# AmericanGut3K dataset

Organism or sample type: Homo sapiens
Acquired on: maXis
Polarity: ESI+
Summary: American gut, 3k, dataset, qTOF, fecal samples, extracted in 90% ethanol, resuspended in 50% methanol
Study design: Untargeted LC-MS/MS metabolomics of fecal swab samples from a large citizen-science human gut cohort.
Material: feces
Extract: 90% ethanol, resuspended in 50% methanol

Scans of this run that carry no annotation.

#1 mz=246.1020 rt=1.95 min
strong (>30%): 246.0998 114.0668 186.0671 178.0891 129.0644 86.9732 198.9887 156.0805 144.0668 165.0384

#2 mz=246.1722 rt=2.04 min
strong (>30%): 246.1725
medium (5-30%): 85.0293 187.0974 197.9684
weak (<5%): 86.0982 166.1253 172.9957 198.9958 219.1203 84.0819 121.0578 98.9433

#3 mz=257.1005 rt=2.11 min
strong (>30%): 257.0992
medium (5-30%): 239.1529 185.0663 185.9396
weak (<5%): 231.2400 121.0638 186.0678 134.0612 217.0386 184.9891

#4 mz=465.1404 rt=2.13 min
strong (>30%): 465.1406
medium (5-30%): 213.9858 445.0331 386.1470 309.1235 292.1770 446.9690 440.9959 369.0069 239.1472 333.7944 427.9746 183.0996 303.1518 317.0193 343.0310 361.0946 392.1442 346.1584 399.2379 142.9415 290.0739 328.8117 276.1158 387.1939 462.1282
weak (<5%): 256.2402 192.0533 404.2577 462.9559 215.0770 260.0712 328.9944

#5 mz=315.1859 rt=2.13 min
strong (>30%): 103.0407 297.1535 279.1436 133.0867
medium (5-30%): 89.0619 239.1527 147.0707 191.0914 235.1212 87.0465 280.1482 219.1278 99.0414 177.1169 206.0871 104.0384 195.1416 308.9474
weak (<5%): 313.1628 294.3619 185.0035 297.0186 220.8667 249.9092 263.1482 298.1654 299.1644 191.0077 147.0990 281.1550 216.1306 191.0599 90.0636 175.0963 251.1485

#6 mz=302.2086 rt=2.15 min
strong (>30%): 283.1758
medium (5-30%): 89.0606 133.0871 284.1792 177.1139
weak (<5%): 285.1827

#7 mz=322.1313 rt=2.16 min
strong (>30%): 320.1391
medium (5-30%): 322.1342 262.1360 319.1317 269.0051 168.0735
weak (<5%): 124.1678 303.1436 194.0829 301.1010 171.1359 132.9729 208.9426 233.1244 129.0716 130.9952 186.9280 300.8304

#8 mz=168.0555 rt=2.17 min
strong (>30%): 168.0573 148.0575
medium (5-30%): 143.9967 139.0539 84.9602 126.0466 155.0520 132.9831 163.0049 125.9923 113.0390 102.9503 151.0979 85.9665 162.0098 151.9927 104.0328
weak (<5%): 156.9806 159.0378

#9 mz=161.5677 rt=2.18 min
strong (>30%): 139.0527
medium (5-30%): 148.0570 126.0464 123.0392 116.9691 145.0164 143.0002 148.0233

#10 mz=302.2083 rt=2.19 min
strong (>30%): 283.1760
medium (5-30%): 133.0871 284.1789 89.0603 177.1134
weak (<5%): 90.0641

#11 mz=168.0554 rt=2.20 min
strong (>30%): 168.0570
medium (5-30%): 139.0521 126.0446 143.9981 84.9615 117.0412 151.0988
weak (<5%): 89.0623 102.9731 119.0033 120.0042

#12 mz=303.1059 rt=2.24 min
strong (>30%): 303.1075 253.0692
medium (5-30%): 159.0776 223.1175 143.0426 227.0608 276.1189 235.0444 272.1875 257.0622 207.0534 294.1270 175.1062 215.0130

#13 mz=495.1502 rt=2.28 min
strong (>30%): 495.1475
medium (5-30%): 493.1287 147.0849 402.9490 285.1248 474.4825 160.9235 379.0238 221.1427 177.0914 213.0974 415.1987 113.9620 220.9504 375.2122 420.1149 479.9178 234.8963 270.0972 275.0978 276.1142 424.8451 141.0157 206.9680 149.1263 285.1682 475.1895 135.0439 172.0882 390.9448 406.9864 226.0806 282.1458 427.9164 361.2207 407.9541

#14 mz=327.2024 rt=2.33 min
strong (>30%): 89.0606 133.0870 327.2038 177.1140
medium (5-30%): 283.1750 221.1349 239.1545 87.0445 134.0903

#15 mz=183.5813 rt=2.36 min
strong (>30%): 161.0675 148.0583 159.9712 139.0537
medium (5-30%): 181.0382 126.0529 113.9631 100.0307 117.0430 159.0074 145.0172 147.0416 137.0113 148.9589 97.9702
weak (<5%): 100.9895 163.0284

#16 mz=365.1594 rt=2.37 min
strong (>30%): 363.1636
medium (5-30%): 305.1584 365.1617

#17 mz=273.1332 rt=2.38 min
strong (>30%): 273.1324
medium (5-30%): 245.1346 237.1248 187.0329 144.0822 244.1021 194.9747 196.9462 217.1010 199.0077 215.1282

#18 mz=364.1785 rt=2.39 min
strong (>30%): 305.1598
medium (5-30%): 306.1591

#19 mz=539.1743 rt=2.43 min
strong (>30%): 539.1730
medium (5-30%): 419.2283 213.1269 537.2474 89.0620 231.0568 148.0419 236.1440 431.1729 529.8677
weak (<5%): 371.1662 486.2616 350.9083 150.9452 481.1061 498.2725 149.0963 239.0983 490.8489 319.1279 434.2029 438.2370 445.1011 457.1940 536.1632 240.9309 353.2831 341.0932 403.1587 273.0924 523.1968 239.0446 461.2634

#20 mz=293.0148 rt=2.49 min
strong (>30%): 293.0157
medium (5-30%): 272.2968 291.0959 100.0464 205.0884 291.1846 201.0833 249.1381 123.1168 224.0640 89.0501 207.0540 213.1225 153.1214 288.1307 151.9824 152.9446 211.1331
weak (<5%): 130.0843

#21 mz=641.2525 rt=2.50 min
strong (>30%): 371.2257
medium (5-30%): 372.2341 133.0869 89.0605 271.0320 177.1156 156.0125 221.1428
weak (<5%): 283.1758 373.2383

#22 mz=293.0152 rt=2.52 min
strong (>30%): 293.0158
medium (5-30%): 81.0710 291.0724 193.1395 222.0408 161.0605 121.0993 195.0256 198.0364 230.0165 283.0152 171.1370 215.0038 221.1440 263.0950
weak (<5%): 183.0192 255.1658

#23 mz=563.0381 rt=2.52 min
strong (>30%): 293.0164 481.2610
medium (5-30%): 482.2802 295.0095 311.0227 293.0987 561.2208 292.9745 303.1619
weak (<5%): 117.0559 361.1929 405.1245 513.8954 113.0557 290.9714 176.1104 293.1577 485.0356 293.9865 328.9630 483.1810 487.2814 273.0332 294.0241 418.1915 142.0749 271.0347 426.3987 363.0193 554.9016 140.9585 201.0438 269.1886 343.9279 439.9667 319.0211

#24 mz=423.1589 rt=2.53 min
strong (>30%): 421.1705 423.1591
medium (5-30%): 363.1638 251.0703 233.0719 365.1441 421.1203 296.1155
weak (<5%): 122.0471 131.0788 246.1446 331.2071 205.0166 248.0903 327.0916 273.0405 321.1221 322.9149 236.9802 407.1783 364.1642 346.0080 421.3030 161.0106 179.0216 335.1336 358.1522 263.1408 320.1421 322.1370

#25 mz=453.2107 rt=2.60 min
strong (>30%): 451.2162 453.2111

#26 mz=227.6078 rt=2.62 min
strong (>30%): 205.0924 207.0553
medium (5-30%): 161.0667 183.0776 139.0529 163.0311 145.0168 184.0806 181.0424 189.0415 85.0597 174.0734
weak (<5%): 169.0162 197.0398 135.1207 175.0280 180.2289 206.0971 221.0722 149.0939 85.0848 89.0605 138.0359 209.1130 190.9585 193.0896 136.9028 138.9620

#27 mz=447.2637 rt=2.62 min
strong (>30%): 429.2332 103.0400
medium (5-30%): 133.0867 430.2367 89.0610 177.1131 447.2615 235.1201 147.0669 191.0936 87.0458 131.0705 411.2218 175.0958
weak (<5%): 221.1425 265.1651 383.2281 431.2403 393.2098 134.0880

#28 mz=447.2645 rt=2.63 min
strong (>30%): 429.2341 103.0401 133.0874 89.0607
medium (5-30%): 430.2358 177.1129 235.1180 447.2630 87.0448 147.0669 191.0933 221.1398 431.2373 131.0714 175.0979
weak (<5%): 411.2263 393.2145 163.0963 383.2264

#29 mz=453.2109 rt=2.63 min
strong (>30%): 451.2151
medium (5-30%): 393.2108 453.2152

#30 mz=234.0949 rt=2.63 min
strong (>30%): 234.0957 161.0661
medium (5-30%): 148.0601 183.0808 188.9718 184.1116 225.0968 131.0641 160.0466 163.0621 177.0495 205.0888 139.0478 151.0055 174.0745 155.0465 179.0045 181.0738 97.0664 216.0307 147.0361 205.0224 212.0809
weak (<5%): 211.1417 221.0671

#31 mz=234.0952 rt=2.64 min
strong (>30%): 234.0960
medium (5-30%): 152.0624 139.0516 145.0157 161.0676 196.0899 205.0953 160.9523 203.0739 182.9534 198.1562 166.0816 107.0881 168.0408 176.0583 206.0996 138.0352 146.0413 151.0204 174.0770 184.0810 163.0292 207.0484 95.0102 133.0166 149.0567 225.0652 91.0256 189.0411 119.0048 186.9858 217.1101 89.0541 183.0814 221.0760 177.0430

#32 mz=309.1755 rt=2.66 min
strong (>30%): 309.1778
medium (5-30%): 300.1806 297.1205 181.0715 222.0874 223.0767 107.0482 97.0722 232.1284 124.1247 157.0676 166.0888 115.0532 115.0772 175.8972 255.0950 147.0815 188.9123 280.1002 88.0473 138.1307 107.0843 208.1111 279.1596 189.0563 240.0746 262.0580 163.0517 307.2534
weak (<5%): 226.0406 167.0330 191.0726 261.0323 177.0692 238.0957 147.1226

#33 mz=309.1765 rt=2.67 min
strong (>30%): 309.1763
medium (5-30%): 209.0973 223.0781 129.1148 113.0702 255.0929 266.3143 130.0942 145.0382 219.0846 300.1646
weak (<5%): 193.0526 147.1246 275.0783 297.1125 211.1110 177.0350 263.1145 79.0541 169.0684 279.1598 282.1878 159.0989 213.0925 161.0614 219.0618 288.1203 114.0755 172.0750 191.0736 245.0887 287.9143 167.0915 180.0684 193.9567 197.0949

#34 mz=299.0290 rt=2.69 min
strong (>30%): 299.0279 120.0447
medium (5-30%): 184.0065 148.0495 289.1532 283.1726 109.1016 223.0792 283.1930 183.0746 177.0577 216.1199 95.0416 197.1174 231.0573 257.0283 251.1793 235.1819 239.2340 279.0793 297.0684 297.0888 199.0027 260.1040 196.0768 237.0681 136.0399 238.0990 279.0520 116.0322 297.2468 121.8978 186.0064 211.0715 219.0688 248.9820

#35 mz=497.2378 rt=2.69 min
strong (>30%): 495.2421 497.2379

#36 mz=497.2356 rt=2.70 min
strong (>30%): 495.2410 497.2358

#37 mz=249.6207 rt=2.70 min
strong (>30%): 227.1047 161.0660 207.0554 183.0784 205.0919
medium (5-30%): 233.0724 189.0439 163.0290 145.0160 196.0867 181.0382 225.0662 228.1127 208.0601 139.0543 152.0604
weak (<5%): 148.0602 177.0434 160.0362 130.1402 207.0909 211.0688 241.0333 174.0587 226.0755 239.0520 234.0769 203.1663 126.0465 133.0869 175.0554

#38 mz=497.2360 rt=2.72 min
strong (>30%): 495.2411
medium (5-30%): 497.2360 437.2365

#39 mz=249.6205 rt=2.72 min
strong (>30%): 227.1051 161.0661 207.0556 205.0939
medium (5-30%): 233.0723 183.0810 163.0280 189.0467 181.0398 174.0735 145.0201 148.0569 89.0618 193.0079 138.0178 139.0532 239.0488 155.0926 234.0701 225.0612 240.1143
weak (<5%): 215.1405 126.0441 127.0017 111.0411 149.0097 177.0317 221.0692 161.0143 160.0592

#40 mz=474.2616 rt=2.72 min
strong (>30%): 459.2800 89.0608 133.0869
medium (5-30%): 177.1134 460.2843 221.1386
